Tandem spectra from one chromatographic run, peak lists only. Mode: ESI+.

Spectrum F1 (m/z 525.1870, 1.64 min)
282.087: 12 | 281.077: 73 | 269.208: 5 | 268.099: 9 | 267.102: 34 | 266.911: 5 | 266.090: 15 | 265.084: 100 | 175.033: 6 | 107.082: 5

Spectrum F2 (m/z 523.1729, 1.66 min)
401.116: 12 | 371.110: 10 | 299.092: 12 | 282.081: 9 | 281.080: 62 | 267.099: 46 | 266.084: 13 | 265.084: 100 | 259.095: 19 | 245.120: 11

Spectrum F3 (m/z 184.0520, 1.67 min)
182.046: 30 | 178.055: 22 | 170.039: 58 | 161.035: 58 | 159.967: 100 | 152.028: 73 | 143.023: 35 | 141.959: 93 | 113.965: 28 | 97.969: 58

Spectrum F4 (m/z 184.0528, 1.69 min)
179.044: 23 | 170.044: 63 | 161.040: 74 | 159.970: 100 | 159.036: 15 | 141.957: 89 | 137.961: 16 | 114.956: 15 | 113.965: 26 | 97.968: 44

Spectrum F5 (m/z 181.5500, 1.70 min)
178.042: 27 | 178.016: 21 | 177.045: 51 | 170.044: 39 | 159.969: 100 | 152.028: 20 | 143.024: 19 | 141.959: 73 | 96.974: 31 | 95.973: 26

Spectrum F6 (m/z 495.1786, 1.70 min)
380.110: 4 | 354.104: 5 | 283.095: 4 | 269.074: 4 | 268.104: 6 | 267.100: 45 | 266.088: 7 | 265.086: 100 | 251.071: 20 | 229.081: 4

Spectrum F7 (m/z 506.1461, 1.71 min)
299.086: 14 | 282.080: 19 | 281.079: 100 | 280.131: 3 | 269.079: 6 | 260.098: 12 | 259.097: 45 | 252.069: 3 | 251.068: 47 | 229.086: 12

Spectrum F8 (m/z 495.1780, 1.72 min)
321.006: 3 | 268.107: 4 | 267.099: 44 | 266.085: 8 | 265.084: 100 | 259.098: 3 | 251.067: 25 | 228.073: 6 | 213.053: 4 | 163.033: 3

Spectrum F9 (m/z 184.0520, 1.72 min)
177.982: 18 | 173.046: 28 | 170.041: 24 | 161.036: 66 | 159.969: 100 | 152.031: 24 | 141.959: 88 | 113.966: 30 | 97.969: 58 | 89.964: 17

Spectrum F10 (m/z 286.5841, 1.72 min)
284.088: 18 | 275.074: 100 | 270.015: 18 | 266.114: 16 | 266.072: 65 | 253.156: 17 | 229.085: 62 | 185.056: 16 | 175.042: 28 | 169.949: 17

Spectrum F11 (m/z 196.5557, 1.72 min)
193.058: 67 | 182.049: 31 | 179.045: 18 | 170.041: 100 | 162.035: 8 | 161.036: 91 | 155.086: 22 | 152.030: 46 | 134.021: 21 | 133.040: 8

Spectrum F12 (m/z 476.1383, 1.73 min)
371.102: 7 | 269.081: 13 | 252.071: 7 | 251.068: 100 | 245.117: 3 | 230.087: 3 | 229.087: 40 | 189.055: 3

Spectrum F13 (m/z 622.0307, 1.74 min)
622.027: 100 | 558.009: 7 | 541.017: 8 | 506.132: 10 | 415.975: 9 | 386.109: 27 | 361.232: 11 | 281.078: 10 | 259.096: 14 | 228.914: 8

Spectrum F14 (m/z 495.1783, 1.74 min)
282.074: 7 | 281.077: 6 | 268.101: 15 | 267.100: 75 | 266.085: 18 | 265.084: 100 | 251.071: 19 | 235.132: 6 | 229.078: 8 | 175.033: 9

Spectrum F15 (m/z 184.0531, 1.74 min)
170.044: 29 | 163.962: 17 | 163.110: 23 | 161.034: 39 | 159.970: 88 | 154.028: 18 | 141.958: 100 | 134.024: 27 | 128.951: 24 | 113.965: 60

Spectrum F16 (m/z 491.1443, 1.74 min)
386.111: 33 | 267.099: 27 | 265.085: 100 | 261.103: 16 | 260.100: 75 | 259.095: 67 | 243.103: 18 | 230.092: 24 | 229.085: 24 | 229.046: 16

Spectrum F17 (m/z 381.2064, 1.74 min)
371.102: 37 | 362.109: 15 | 361.060: 22 | 314.148: 13 | 313.145: 100 | 271.095: 26 | 266.071: 26 | 257.070: 17 | 229.089: 17 | 202.088: 15

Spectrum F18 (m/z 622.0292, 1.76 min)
622.029: 100 | 540.013: 17 | 506.149: 20 | 477.992: 14 | 401.111: 12 | 386.105: 12 | 361.233: 17 | 313.009: 10 | 259.095: 12 | 245.078: 10

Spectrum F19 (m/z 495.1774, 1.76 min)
380.109: 6 | 269.203: 3 | 269.077: 8 | 268.107: 6 | 267.101: 81 | 267.022: 4 | 266.087: 10 | 265.085: 100 | 251.069: 18 | 237.111: 3

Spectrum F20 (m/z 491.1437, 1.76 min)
387.107: 10 | 386.105: 26 | 267.099: 15 | 265.084: 100 | 261.104: 14 | 260.101: 46 | 259.099: 59 | 251.068: 16 | 229.086: 16 | 229.046: 8

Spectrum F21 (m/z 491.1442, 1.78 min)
386.108: 30 | 267.101: 27 | 266.083: 17 | 265.085: 100 | 261.183: 17 | 260.099: 60 | 259.097: 47 | 251.069: 34 | 243.103: 16 | 229.088: 15

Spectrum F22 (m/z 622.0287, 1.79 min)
622.027: 100 | 540.010: 11 | 506.654: 14 | 477.984: 7 | 417.140: 7 | 401.114: 17 | 281.070: 9 | 259.092: 9 | 248.911: 7 | 245.944: 10

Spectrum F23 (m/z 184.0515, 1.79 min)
182.057: 19 | 179.047: 21 | 170.040: 55 | 161.039: 68 | 159.968: 65 | 156.138: 18 | 152.028: 22 | 141.959: 100 | 113.964: 25 | 97.969: 36

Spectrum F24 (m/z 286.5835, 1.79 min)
275.079: 71 | 266.068: 73 | 265.054: 24 | 257.066: 51 | 247.094: 20 | 239.029: 16 | 229.085: 100 | 220.927: 21 | 201.090: 18 | 175.031: 23

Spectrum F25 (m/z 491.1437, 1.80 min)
386.107: 27 | 267.103: 29 | 265.084: 100 | 261.115: 12 | 260.100: 58 | 259.096: 74 | 251.067: 27 | 229.085: 17 | 229.047: 19 | 218.089: 14

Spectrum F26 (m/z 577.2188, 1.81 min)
351.145: 6 | 350.144: 16 | 349.141: 100 | 346.245: 17 | 345.243: 14 | 251.066: 5 | 244.177: 5 | 243.174: 9 | 125.058: 6 | 81.031: 6

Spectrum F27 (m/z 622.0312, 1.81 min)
622.028: 100 | 506.148: 8 | 401.114: 22 | 393.307: 9 | 385.089: 12 | 361.239: 7 | 329.959: 6 | 281.070: 6 | 281.018: 7 | 248.053: 6

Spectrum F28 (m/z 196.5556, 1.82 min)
193.058: 31 | 185.056: 13 | 182.047: 12 | 179.044: 31 | 170.041: 42 | 161.037: 100 | 152.030: 34 | 144.996: 10 | 143.028: 21 | 124.021: 7

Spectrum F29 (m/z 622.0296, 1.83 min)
622.030: 100 | 506.143: 11 | 476.003: 7 | 401.113: 14 | 378.103: 7 | 361.228: 9 | 289.948: 6 | 287.077: 7 | 281.079: 6 | 272.070: 12

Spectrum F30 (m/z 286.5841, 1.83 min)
275.075: 76 | 266.071: 59 | 265.058: 17 | 257.058: 27 | 248.055: 21 | 230.092: 20 | 229.085: 100 | 183.068: 14 | 177.072: 14 | 166.951: 14

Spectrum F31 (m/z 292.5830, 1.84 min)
290.084: 2 | 281.074: 2 | 272.070: 5 | 270.093: 3 | 269.078: 22 | 265.065: 2 | 252.074: 14 | 251.068: 100 | 196.836: 2 | 169.032: 2

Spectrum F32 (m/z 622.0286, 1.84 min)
622.032: 100 | 558.034: 6 | 540.017: 6 | 506.143: 14 | 475.990: 6 | 401.118: 13 | 327.166: 7 | 290.931: 7 | 289.940: 5 | 281.071: 6

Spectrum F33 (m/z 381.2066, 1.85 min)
381.206: 12 | 379.123: 12 | 371.107: 44 | 313.145: 100 | 275.070: 12 | 266.066: 11 | 259.099: 10 | 257.078: 9 | 213.053: 10 | 203.033: 13

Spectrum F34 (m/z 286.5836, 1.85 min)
283.070: 16 | 275.076: 100 | 267.077: 15 | 266.070: 60 | 248.058: 19 | 230.091: 38 | 229.081: 41 | 213.057: 21 | 201.055: 17 | 159.001: 15

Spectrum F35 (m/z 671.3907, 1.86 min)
426.141: 4 | 350.146: 24 | 349.141: 100 | 346.243: 22 | 345.241: 48 | 343.224: 4 | 244.185: 7 | 243.172: 17 | 125.057: 9 | 81.030: 10

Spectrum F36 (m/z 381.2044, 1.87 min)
379.116: 17 | 371.105: 47 | 362.094: 14 | 361.051: 11 | 313.140: 100 | 291.757: 12 | 271.094: 14 | 258.088: 14 | 257.077: 17 | 229.089: 16

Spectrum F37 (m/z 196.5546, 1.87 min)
193.060: 34 | 182.050: 34 | 179.050: 9 | 176.041: 9 | 173.049: 22 | 170.041: 76 | 161.036: 100 | 152.031: 24 | 143.025: 23 | 133.041: 11

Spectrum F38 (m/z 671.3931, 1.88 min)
441.145: 6 | 350.146: 26 | 349.141: 100 | 347.244: 5 | 346.242: 22 | 345.241: 51 | 281.073: 5 | 244.178: 7 | 243.173: 15 | 125.058: 20

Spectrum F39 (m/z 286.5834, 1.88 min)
281.112: 10 | 275.077: 53 | 267.037: 10 | 266.072: 42 | 249.038: 16 | 243.099: 15 | 229.084: 100 | 195.093: 10 | 189.056: 16 | 183.077: 13

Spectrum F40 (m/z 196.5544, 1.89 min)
193.057: 29 | 182.052: 34 | 179.041: 19 | 170.041: 100 | 161.035: 78 | 152.032: 42 | 143.024: 13 | 134.021: 10 | 133.038: 10 | 106.026: 12

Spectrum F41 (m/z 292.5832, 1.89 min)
290.073: 3 | 289.062: 2 | 281.075: 3 | 269.076: 17 | 252.073: 12 | 251.068: 100 | 228.038: 3 | 175.040: 3 | 156.091: 3 | 93.030: 3

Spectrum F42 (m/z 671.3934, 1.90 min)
426.143: 5 | 350.145: 14 | 349.142: 100 | 346.244: 22 | 345.242: 42 | 244.173: 5 | 243.174: 20 | 163.148: 6 | 125.059: 9 | 81.031: 6

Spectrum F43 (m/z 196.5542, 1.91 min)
193.057: 38 | 184.080: 10 | 182.051: 21 | 179.053: 12 | 173.049: 15 | 170.041: 52 | 161.037: 100 | 152.030: 55 | 143.025: 15 | 110.998: 9

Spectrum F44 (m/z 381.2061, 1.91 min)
371.107: 38 | 314.144: 17 | 313.147: 100 | 303.059: 8 | 271.102: 9 | 257.079: 8 | 251.061: 10 | 239.071: 7 | 215.034: 8 | 123.054: 12

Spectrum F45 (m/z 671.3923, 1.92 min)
350.145: 32 | 349.144: 100 | 346.245: 32 | 345.241: 74 | 244.179: 10 | 243.172: 10 | 163.147: 5 | 143.063: 4 | 125.057: 15 | 81.032: 11

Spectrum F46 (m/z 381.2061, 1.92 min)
379.074: 30 | 371.100: 47 | 313.138: 100 | 303.053: 23 | 271.098: 20 | 266.069: 21 | 257.080: 33 | 230.087: 32 | 229.084: 19 | 203.031: 19

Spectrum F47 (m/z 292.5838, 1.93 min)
280.065: 2 | 272.081: 2 | 269.079: 22 | 268.069: 3 | 253.071: 5 | 252.073: 17 | 251.069: 100 | 229.095: 2 | 206.998: 2 | 152.094: 2

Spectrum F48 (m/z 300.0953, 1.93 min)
287.074: 17 | 231.102: 53 | 229.087: 27 | 209.048: 24 | 195.105: 18 | 187.049: 15 | 182.074: 15 | 176.043: 26 | 175.041: 100 | 147.066: 15

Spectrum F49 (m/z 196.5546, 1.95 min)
193.055: 17 | 182.051: 11 | 179.048: 22 | 173.043: 14 | 170.042: 90 | 161.037: 100 | 152.031: 27 | 143.024: 22 | 134.019: 26 | 89.961: 10

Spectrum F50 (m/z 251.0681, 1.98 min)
251.069: 100 | 246.087: 2 | 229.084: 4 | 229.050: 3 | 219.100: 2 | 208.953: 2 | 195.061: 2 | 163.035: 3 | 90.055: 2 | 84.961: 2

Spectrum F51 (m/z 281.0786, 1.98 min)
281.081: 100 | 252.056: 4 | 239.093: 3 | 239.025: 4 | 184.049: 3 | 183.884: 3 | 173.061: 2 | 150.060: 3 | 113.994: 3 | 113.063: 2

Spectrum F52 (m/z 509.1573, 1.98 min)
300.090: 4 | 299.090: 19 | 283.084: 3 | 282.082: 18 | 281.079: 100 | 269.078: 7 | 265.085: 3 | 260.100: 2 | 252.070: 6 | 251.068: 47

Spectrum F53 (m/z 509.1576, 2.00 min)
401.115: 3 | 299.088: 13 | 282.081: 18 | 281.079: 100 | 269.079: 6 | 252.073: 9 | 251.068: 35

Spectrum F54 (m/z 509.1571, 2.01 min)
299.089: 17 | 282.082: 18 | 281.079: 100 | 269.077: 6 | 265.081: 2 | 252.073: 7 | 251.069: 43

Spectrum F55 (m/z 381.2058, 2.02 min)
379.074: 19 | 371.104: 36 | 314.159: 15 | 313.146: 100 | 271.096: 26 | 266.068: 20 | 259.096: 15 | 257.077: 34 | 245.078: 19 | 229.084: 36

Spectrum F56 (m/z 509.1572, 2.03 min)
401.115: 2 | 300.094: 3 | 299.090: 16 | 283.086: 3 | 282.084: 18 | 281.079: 100 | 280.134: 2 | 269.079: 9 | 252.072: 8 | 251.069: 44

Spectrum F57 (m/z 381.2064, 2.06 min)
379.076: 10 | 372.101: 12 | 371.104: 58 | 361.064: 10 | 313.146: 100 | 267.032: 11 | 257.067: 25 | 251.065: 12 | 229.080: 10 | 123.057: 15

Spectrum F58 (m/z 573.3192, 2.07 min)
350.143: 6 | 349.143: 93 | 346.244: 23 | 345.241: 100 | 244.174: 8 | 243.174: 53 | 183.102: 8 | 163.146: 10 | 125.060: 22 | 81.031: 23

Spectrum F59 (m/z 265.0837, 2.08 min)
265.083: 100 | 229.087: 16 | 218.072: 26 | 177.050: 13 | 152.077: 10 | 152.032: 10 | 149.100: 13 | 147.970: 10 | 134.062: 12 | 119.082: 14

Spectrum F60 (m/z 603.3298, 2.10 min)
350.145: 16 | 349.142: 100 | 346.244: 30 | 345.242: 93 | 281.077: 15 | 259.098: 9 | 244.174: 14 | 243.173: 50 | 125.056: 37 | 81.030: 16

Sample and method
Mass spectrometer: maXis 4G
Method: maXis 4G LC-MS
Run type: blank
Dataset: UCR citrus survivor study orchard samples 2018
